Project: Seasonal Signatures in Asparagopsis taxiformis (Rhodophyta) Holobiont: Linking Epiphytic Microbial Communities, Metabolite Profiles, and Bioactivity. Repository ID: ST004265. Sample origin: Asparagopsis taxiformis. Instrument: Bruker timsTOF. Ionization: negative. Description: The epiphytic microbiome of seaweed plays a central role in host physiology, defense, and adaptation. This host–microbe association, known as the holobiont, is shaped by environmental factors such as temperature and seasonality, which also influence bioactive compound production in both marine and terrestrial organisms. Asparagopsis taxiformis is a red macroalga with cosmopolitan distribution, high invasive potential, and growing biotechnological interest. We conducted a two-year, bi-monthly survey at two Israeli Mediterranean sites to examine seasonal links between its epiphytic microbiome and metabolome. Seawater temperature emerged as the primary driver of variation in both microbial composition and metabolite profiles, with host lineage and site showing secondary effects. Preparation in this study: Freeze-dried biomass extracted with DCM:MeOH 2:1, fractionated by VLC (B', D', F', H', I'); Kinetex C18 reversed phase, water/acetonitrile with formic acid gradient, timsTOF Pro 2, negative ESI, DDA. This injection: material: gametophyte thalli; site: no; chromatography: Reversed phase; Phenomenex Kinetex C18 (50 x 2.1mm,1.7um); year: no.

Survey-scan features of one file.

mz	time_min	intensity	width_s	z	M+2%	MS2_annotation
374.6707	5.44	5.8e3	33	-	-
370.6749	5.44	5.0e3	34	-	-
293.1762	5.49	1.1e5	7	1	3	C17H25O4-
236.1057	5.49	3.8e4	8	1	-
221.1547	5.49	2.2e4	8	1	-
220.1472	5.49	7.3e3	8	-	-
315.1583	5.49	6.5e3	8	-	-
164.0717	5.51	6.0e3	9	-	-
309.1711	5.55	1.1e4	11	1	-
277.1811	5.57	4.4e4	8	1	-
249.1168	5.81	8.1e3	11	-	-
235.1012	5.97	1.2e4	9	-	-
334.8965	5.98	9.8e3	163	-	-
440.8606	5.98	4.2e3	42	-	-
294.9041	6.02	8.1e3	148	-	-
312.9144	6.03	4.9e3	97	-	-
171.1390	6.05	4.8e3	10	-	-
528.5529	6.08	4.1e4	7	1	65
526.5546	6.08	3.9e4	7	-	-
368.7178	6.08	2.0e4	6	-	-
524.5569	6.08	1.8e4	7	-	-
366.7201	6.08	1.6e4	7	-	-
370.7154	6.08	1.0e4	7	-	-
532.5486	6.08	8.2e3	7	-	-
574.5414	6.08	7.5e3	7	-	-
122.9676	6.08	7.5e3	176	-	-
400.8680	6.08	7.4e3	92	-	-
576.5390	6.08	6.2e3	7	-	-
364.7223	6.08	4.8e3	7	-	-
572.5431	6.08	4.7e3	7	-	-
237.1167	6.12	9.0e3	5	-	-
206.9501	6.12	8.8e3	191	-	-
277.1811	6.14	3.5e5	7	1	2
414.6660	6.14	8.5e3	9	-	-
410.6697	6.14	7.9e3	10	-	-
211.1706	6.14	5.7e3	5	-	-
412.6678	6.16	1.2e4	9	-	-
274.7941	6.21	7.9e3	6	-	-
325.2022	6.21	7.8e3	8	-	-
612.4950	6.21	6.5e3	6	-	-
182.8250	6.21	5.9e3	16	-	-
276.7927	6.21	5.8e3	6	-	-
658.4834	6.21	4.4e3	6	-	-
572.5023	6.24	5.1e5	8	1	73
570.5044	6.24	4.0e5	8	1	-
318.7435	6.24	2.1e5	6	1	102
568.5064	6.24	1.6e5	8	1	-
576.4981	6.24	1.5e5	8	1	16
316.7455	6.24	7.2e4	6	1	-
322.7395	6.24	6.6e4	6	-	-
250.7536	6.24	3.6e4	8	-	-
252.7514	6.24	3.5e4	8	-	-
566.5084	6.24	2.6e4	8	-	-
248.7557	6.24	1.3e4	6	-	-
240.8330	6.24	1.2e4	6	-	-
254.7494	6.24	1.1e4	8	-	-
238.8350	6.24	6.8e3	6	-	-
242.8311	6.24	6.3e3	6	-	-
656.4876	6.24	5.9e3	8	-	-
654.4906	6.24	5.4e3	6	-	-
206.1550	6.24	4.9e3	9	-	-
614.4934	6.24	4.8e3	6	-	-
302.7488	6.24	4.7e3	6	-	-
610.4963	6.24	4.6e3	6	-	-
304.7469	6.24	4.1e3	6	-	-
440.6596	6.24	4.1e3	6	-	-
235.1215	6.29	2.2e4	7	-	-
221.1548	6.29	1.5e4	7	-	-
292.1920	6.29	6.6e3	7	-	-
153.1285	6.29	4.0e3	6	-	-
456.6395	6.33	1.5e4	7	-	-
522.5503	6.33	1.5e4	7	-	-
458.6375	6.33	1.0e4	7	-	-
454.6414	6.33	1.0e4	7	-	-
520.5526	6.33	6.9e3	7	-	-
223.0282	6.36	1.3e4	7	-	-
239.0597	6.36	4.8e3	7	-	-
228.9320	6.39	1.3e4	165	-	-
259.1917	6.39	7.9e3	42	1	-
188.9395	6.41	1.9e4	207	-	-
138.9400	6.60	2.1e4	7	-	-
140.9380	6.60	2.0e4	7	-	-
126.9222	6.60	1.8e4	6	-	-
124.9243	6.60	1.7e4	6	-	-
446.7093	6.60	7.8e3	7	-	-
386.6883	6.60	6.7e3	6	-	-
432.6937	6.60	5.6e3	6	-	-
444.7113	6.60	5.3e3	7	-	-
384.6900	6.60	4.6e3	6	-	-
388.6859	6.60	4.5e3	6	-	-
448.7072	6.60	4.5e3	6	-	-
317.2123	6.60	4.3e3	10	-	-
430.6957	6.60	4.2e3	6	-	-
445.1864	6.64	2.8e4	6	1	-
265.1083	6.64	8.4e3	8	1	-
771.3380	6.64	5.4e3	6	-	-
145.0507	6.64	4.7e3	8	-	-
425.1576	6.64	4.0e3	6	-	-
297.1530	6.66	1.1e4	9	1	-
265.1480	6.68	2.2e4	6	-	-
238.7534	6.68	1.2e4	7	-	-
240.7518	6.68	1.2e4	6	-	-
242.7496	6.68	4.2e3	6	-	-
291.1999	6.76	8.3e3	12	1	-
269.1328	6.81	1.1e4	6	2	-
211.1340	6.81	5.8e3	5	-	-
395.2433	6.83	7.7e3	6	-	-
594.9637	6.86	5.8e3	6	-	-
270.1408	6.90	4.1e4	7	2	-
311.1689	6.90	3.9e4	9	1	6
271.1400	6.90	5.8e3	7	-	-
563.2692	6.90	5.7e3	7	1	-
541.2870	6.90	4.7e3	7	-	-
351.2213	6.94	5.2e3	6	-	-
309.1745	6.96	1.1e4	6	-	-
481.2573	6.98	5.3e3	10	1	-
305.2158	7.00	5.5e3	12	-	-
555.2846	7.02	6.4e4	9	1	9
199.1705	7.02	1.9e4	6	1	-
577.2681	7.02	1.0e4	11	1	-
599.2485	7.02	6.3e3	10	1	-
344.8280	7.04	5.2e3	9	-	-
483.2731	7.07	1.2e4	11	1	-
277.1485	7.09	5.1e4	7	2	-
353.2001	7.09	5.0e3	6	-	-
470.7246	7.11	7.5e3	7	-	-
325.1846	7.16	3.6e4	9	1	7
349.2150	7.16	4.3e3	6	-	-
284.1564	7.18	1.1e4	11	2	-
293.1785	7.21	1.2e4	7	1	-
421.2265	7.23	7.5e4	6	1	6
295.2280	7.26	4.3e3	12	-	-
287.2229	7.30	1.7e4	50	1	-
653.3754	7.39	2.1e4	6	1	-
713.3966	7.39	1.5e4	6	1	-
675.3575	7.39	7.1e3	6	1	-
339.2002	7.41	2.7e4	9	1	-
225.1861	7.41	4.9e3	7	-	-
606.9986	7.41	4.6e3	13	-	-
213.1862	7.50	1.1e4	8	-	-
337.2057	7.50	5.8e3	6	-	-
515.4069	7.52	3.2e4	8	1	6
537.3071	7.52	8.4e3	7	1	-
597.3286	7.52	7.3e3	8	1	-
396.3121	7.52	4.4e3	7	-	-
501.3909	7.52	4.3e3	7	-	-
243.1966	7.61	5.4e3	53	-	-
569.6221	7.61	5.0e3	13	-	-
381.2321	7.63	4.1e3	4	-	-
473.2829	7.65	1.0e4	7	1	-
297.2439	7.65	5.9e3	13	-	-
377.2465	7.68	1.4e4	7	1	-
251.2019	7.70	4.8e3	8	-	-
299.2017	7.76	1.7e4	8	1	-
299.2591	7.81	4.1e4	7	1	-
233.1548	7.87	2.0e4	6	-	-
239.2017	7.87	9.8e3	8	-	-
255.2330	7.89	3.8e4	12	1	-
540.3669	7.93	7.5e3	8	1	-
301.2172	7.97	4.9e5	7	1	3
227.2017	7.97	3.4e5	7	1	1
257.2277	7.97	2.4e4	7	1	-
323.1993	7.97	7.2e3	6	-	-
491.3225	8.00	5.6e4	7	1	5
551.3439	8.00	4.8e4	7	1	6
513.3044	8.00	1.3e4	14	1	-
537.3280	8.00	8.1e3	6	-	-
529.2970	8.00	4.7e3	6	-	-
447.2758	8.00	4.2e3	6	-	-
277.2176	8.09	1.2e4	10	1	-
250.1449	8.10	5.1e3	6	-	-
527.2995	8.12	1.2e4	15	-	-
402.0055	8.16	8.3e3	4	2	-
449.2219	8.16	5.4e3	6	-	-
461.3308	8.16	4.6e3	6	-	-
403.0041	8.18	8.9e3	4	2	-
517.3384	8.18	5.3e3	5	-	-
404.0030	8.18	5.0e3	4	-	-
577.3593	8.18	4.4e3	13	-	-
666.0593	8.22	4.8e3	6	1	-
405.2785	8.24	7.6e3	6	-	-
205.1599	8.28	1.9e5	6	1	-
354.2251	8.28	4.6e3	6	-	-
253.2174	8.32	1.7e5	10	1	-
449.3305	8.32	1.7e4	6	1	-
485.0724	8.32	4.2e3	12	-	-
291.1968	8.36	2.4e4	6	1	-
281.2487	8.38	1.2e4	17	1	-
303.2329	8.43	2.0e5	7	1	3
361.2328	8.43	9.8e3	7	2	-
475.3456	8.45	6.4e3	11	-	-
241.2172	8.47	1.5e5	8	1	-
465.3132	8.47	1.9e4	16	1	-
126.9049	8.52	3.5e5	191	-	-
463.2883	8.52	7.3e3	5	-	-
279.2331	8.54	1.0e5	7	1	-
353.3060	8.54	2.5e4	8	1	-
477.3042	8.54	7.3e3	7	1	-
624.9638	8.54	5.1e3	11	-	-
309.2276	8.54	4.0e3	7	-	-
271.2281	8.60	1.5e4	67	-	-
690.2830	8.67	9.2e3	55	1	-
484.3052	8.69	3.0e4	6	1	-
477.3041	8.69	2.2e4	7	1	9
477.3618	8.69	1.8e4	7	1	-
439.3063	8.69	1.4e4	12	1	-
359.0633	8.69	6.7e3	6	-	-
465.3052	8.71	5.5e4	6	1	-
267.2331	8.74	3.9e4	12	1	-
395.2438	8.74	5.9e3	7	-	-
307.1956	8.74	5.0e3	31	-	-
352.3223	8.76	1.8e4	6	-	-
351.2908	8.76	1.3e4	8	1	-
412.3430	8.76	1.3e4	8	-	-
549.3819	8.76	4.1e3	6	-	-
534.3025	8.81	1.6e4	6	-	-
305.2489	8.84	2.9e4	8	1	-
372.9635	8.84	6.9e3	6	-	-
428.3385	8.84	6.1e3	8	1	-
350.3066	8.84	5.8e3	15	1	-
479.3197	8.87	2.4e4	6	1	-
255.2331	8.95	5.4e6	7	1	2
585.5282	8.95	5.3e4	8	1	12
491.3202	8.95	1.3e4	8	1	-
323.2206	8.95	9.6e3	8	-	-
295.2261	8.95	9.3e3	8	-	-
561.4375	8.95	8.2e3	8	1	-
337.2361	8.95	7.6e3	8	-	-
729.6246	8.95	6.0e3	10	1	-
663.5047	8.95	5.8e3	8	1	-
345.0723	8.95	5.0e3	8	-	-
313.1919	8.95	4.9e3	8	-	-
896.5429	8.95	4.1e3	7	-	-
549.3826	8.98	1.3e4	8	1	-
590.4454	8.98	1.2e4	7	-	-
493.3353	9.03	2.2e4	7	1	-
355.0564	9.08	1.1e4	25	1	-
467.2316	9.08	4.5e3	65	-	-
443.2419	9.10	4.0e4	60	1	-
505.3927	9.10	1.8e4	6	1	-
588.4303	9.10	1.1e4	8	1	-
331.2645	9.13	1.1e4	7	1	-
281.2486	9.16	1.1e6	7	1	2
655.4212	9.16	1.0e5	7	1	11
691.3975	9.16	3.2e4	6	1	38
563.3984	9.16	2.0e4	9	1	-
611.5434	9.16	1.6e4	9	1	-
600.4297	9.16	9.5e3	7	1	-
331.0565	9.16	6.0e3	9	-	-
295.2644	9.19	1.6e4	10	1	-
604.4612	9.19	1.2e4	7	1	-
787.4670	9.19	4.0e3	7	-	-
737.4508	9.22	8.5e4	5	1	14
604.4253	9.22	1.1e4	7	-	-
590.4454	9.24	8.2e3	10	-	-
695.3113	9.27	4.1e4	6	1	-
681.2957	9.27	1.5e4	6	-	-
616.4616	9.27	4.6e3	6	-	-
763.4659	9.30	2.5e4	7	1	17
388.3218	9.30	6.5e3	8	-	-
616.4252	9.30	4.3e3	7	-	-
288.7786	9.32	8.0e3	16	-	-
606.4406	9.32	7.2e3	7	-	-
813.4809	9.32	4.2e3	7	-	-
407.2652	9.35	1.0e5	63	1	11
307.2643	9.35	4.1e4	9	1	-
445.2392	9.35	1.8e4	58	1	-
574.4510	9.35	1.2e4	7	1	-
602.4450	9.35	7.0e3	14	-	-
467.2864	9.39	3.1e4	57	1	-
577.4138	9.39	2.7e4	11	1	10
589.4145	9.39	1.1e4	9	1	-
665.4393	9.39	9.5e3	9	1	-
789.4820	9.39	7.4e3	9	1	-
433.0811	9.39	6.8e3	9	-	-
839.4973	9.42	2.1e5	8	1	17
269.2486	9.42	1.5e5	17	1	2
618.4411	9.42	9.4e3	8	-	-
599.5442	9.42	4.1e3	17	1	-
453.2706	9.45	2.1e4	40	1	13
414.3378	9.45	1.1e4	9	-	-
477.3254	9.45	6.2e3	9	-	-
460.3435	9.45	5.4e3	8	-	-
815.4971	9.48	1.0e4	8	1	-
172.9104	9.48	8.8e3	24	-	-
547.4039	9.51	2.3e4	11	1	-
561.4193	9.51	1.8e4	9	1	-
691.4553	9.51	1.4e4	9	1	-
239.0597	9.51	7.0e3	6	-	-
1001.3703	9.51	5.8e3	9	1	51
572.4347	9.51	5.0e3	9	-	-
598.4502	9.51	4.5e3	8	-	-
591.4298	9.54	8.0e4	9	1	10
658.2766	9.54	1.7e4	13	1	-
672.2927	9.54	9.9e3	11	-	-
242.1762	9.57	2.8e4	13	-	-	C13H24NO3-
402.3374	9.57	1.4e4	8	-	-
448.3430	9.57	7.5e3	8	-	-
603.4300	9.57	6.9e3	8	-	-
765.4820	9.60	1.1e6	8	1	14
390.3376	9.64	9.1e4	8	1	-
791.4974	9.64	7.2e4	8	1	15
436.3431	9.64	6.6e4	8	1	-
419.3277	9.64	5.2e4	8	1	-
417.3481	9.64	4.2e4	8	1	-
453.3252	9.64	3.9e4	8	1	33
575.4348	9.64	3.8e4	8	1	-
463.3538	9.64	3.0e4	8	-	-
392.3168	9.64	2.8e4	8	-	-
406.3325	9.64	2.3e4	8	-	-
409.2990	9.64	1.6e4	6	-	-
373.3222	9.64	1.1e4	6	-	-
545.2609	9.64	9.3e3	8	-	-
450.3581	9.64	8.7e3	8	-	-
411.2957	9.64	5.8e3	8	-	-
841.5124	9.67	3.3e4	8	1	18
157.1234	9.67	1.8e4	13	-	-
581.2013	9.67	1.5e4	8	-	-
535.1954	9.67	1.1e4	6	-	-
567.3902	9.67	9.9e3	11	1	-
573.4191	9.67	7.1e3	6	-	-
595.2167	9.67	6.1e3	8	-	-
571.1725	9.67	5.5e3	8	-	-
602.4461	9.67	5.3e3	8	-	-
187.8770	9.67	4.5e3	9	-	-
579.2218	9.67	4.3e3	8	-	-
295.2643	9.70	1.6e5	11	1	3
561.4194	9.70	3.5e4	9	1	8
600.4665	9.70	7.4e3	9	-	-
651.4956	9.70	6.1e3	9	-	-
817.5139	9.73	8.6e3	8	-	-
381.3737	9.73	8.0e3	26	1	-
779.4982	9.76	1.7e4	8	1	-
605.4457	9.76	1.5e4	9	1	-
686.3086	9.79	1.4e5	19	1	5
616.4617	9.79	1.5e4	9	-	-
640.3032	9.79	1.0e4	17	1	-
476.2761	9.79	6.2e3	15	1	-
445.3435	9.79	5.6e3	9	-	-
556.3011	9.79	4.4e3	15	1	-
416.3534	9.83	1.4e5	8	-	-
700.3244	9.83	8.3e4	17	1	6
462.3591	9.83	7.4e4	8	-	-
479.3410	9.83	7.0e4	8	1	33
443.3645	9.83	5.4e4	8	1	-
489.3700	9.83	4.1e4	8	1	-
571.2766	9.83	1.6e4	8	1	-
516.2883	9.83	1.3e4	17	1	-
476.3768	9.83	1.0e4	9	-	-
389.3417	9.83	7.7e3	8	-	-
435.3478	9.83	6.6e3	8	-	-
506.3600	9.83	5.7e3	8	-	-
639.4946	9.83	5.5e3	9	-	-
496.2823	9.83	5.2e3	19	1	-
405.0371	9.83	4.2e3	15	-	-
464.3649	9.83	4.2e3	9	-	-
391.0219	9.83	4.1e3	15	-	-
575.4353	9.86	6.6e4	8	1	10
658.2779	9.86	3.1e4	11	1	5
672.2932	9.86	1.9e4	11	1	-
589.4514	9.86	7.4e3	9	-	-
332.2967	9.86	4.2e3	17	-	-
488.2578	9.86	4.1e3	11	-	-
404.3531	9.89	1.1e4	6	-	-
433.3439	9.89	1.0e4	7	-	-
450.3594	9.89	8.3e3	7	-	-
431.3641	9.89	5.9e3	6	-	-
473.2820	9.89	4.1e3	11	-	-
283.2646	9.92	9.5e5	7	1	2
693.4715	9.92	3.7e4	7	1	13
613.5598	9.92	2.1e4	7	1	-
605.2379	9.92	4.5e3	19	-	-
793.5139	9.98	2.7e5	8	1	15
466.3420	9.98	5.5e3	8	-	-
819.5290	10.01	2.8e4	8	1	-
656.4932	10.01	6.9e3	8	1	-
480.9526	10.01	5.9e3	9	-	-
309.2802	10.04	9.3e4	8	1	-
719.4865	10.04	1.5e4	9	1	-
845.5441	10.04	4.8e3	6	-	-
589.4499	10.08	1.2e4	8	1	18
285.0443	10.08	5.7e3	17	-	-
162.9824	10.11	6.1e3	8	-	-
653.5119	10.11	5.9e3	9	1	-
441.2627	10.11	5.1e3	45	-	-
367.3581	10.14	1.4e4	19	1	-
313.0789	10.14	1.2e4	6	-	-
745.5022	10.14	9.1e3	11	1	-
538.4476	10.14	5.3e3	11	1	-
165.0408	10.14	4.6e3	8	-	-
239.0601	10.14	4.4e3	11	-	-
447.3592	10.17	6.3e4	6	1	-
420.3483	10.17	3.0e4	6	1	-
437.3300	10.17	2.5e4	6	1	32
434.3636	10.17	2.3e4	6	1	-
418.3687	10.17	2.2e4	6	-	-
461.3748	10.17	1.7e4	6	-	-
464.3742	10.17	1.4e4	8	-	-
481.3562	10.17	1.2e4	6	-	-
401.3535	10.17	1.1e4	6	-	-
